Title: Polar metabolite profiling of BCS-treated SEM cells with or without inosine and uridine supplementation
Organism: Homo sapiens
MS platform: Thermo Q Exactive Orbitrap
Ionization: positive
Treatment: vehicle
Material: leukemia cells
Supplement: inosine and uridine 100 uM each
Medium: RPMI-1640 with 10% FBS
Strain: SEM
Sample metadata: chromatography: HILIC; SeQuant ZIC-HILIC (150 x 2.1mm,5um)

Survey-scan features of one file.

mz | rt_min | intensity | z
526.431 | 8.99 | 1.5e5 | -
129.102 | 8.99 | 1.5e5 | -
747.608 | 8.99 | 1.1e5 | -
158.045 | 8.99 | 9.7e4 | -
414.104 | 8.99 | 9.0e4 | -
205.082 | 9.01 | 4.5e5 | -
394.352 | 9.01 | 1.5e5 | -
302.086 | 9.01 | 1.4e5 | -
602.156 | 9.01 | 1.2e5 | -
154.087 | 9.01 | 1.2e5 | -
450.004 | 9.01 | 1.1e5 | -
212.164 | 9.03 | 2.4e5 | -
264.047 | 9.03 | 2.2e5 | -
462.361 | 9.03 | 2.2e5 | -
762.592 | 9.03 | 2.0e5 | -
428.139 | 9.03 | 2.0e5 | -
147.092 | 9.03 | 1.7e5 | -
755.139 | 9.03 | 1.7e5 | -
325.043 | 9.03 | 1.5e5 | -
734.567 | 9.03 | 1.4e5 | -
246.116 | 9.03 | 1.1e5 | -
132.121 | 9.03 | 9.8e4 | -
445.382 | 9.03 | 9.4e4 | -
188.128 | 9.03 | 8.6e4 | -
340.027 | 9.05 | 2.9e5 | -
722.507 | 9.05 | 1.3e5 | -
123.080 | 9.05 | 1.2e5 | -
175.148 | 9.05 | 9.3e4 | -
506.257 | 9.05 | 8.5e4 | -
405.009 | 9.07 | 7.2e5 | -
243.049 | 9.07 | 2.5e5 | -
229.199 | 9.07 | 2.5e5 | -
813.683 | 9.07 | 1.1e5 | -
389.071 | 9.07 | 8.3e4 | -
461.358 | 9.09 | 6.8e5 | -
625.114 | 9.09 | 6.2e5 | 1
320.108 | 9.09 | 5.1e5 | -
422.035 | 9.09 | 4.6e5 | -
114.091 | 9.09 | 4.4e5 | -
119.086 | 9.09 | 2.2e5 | -
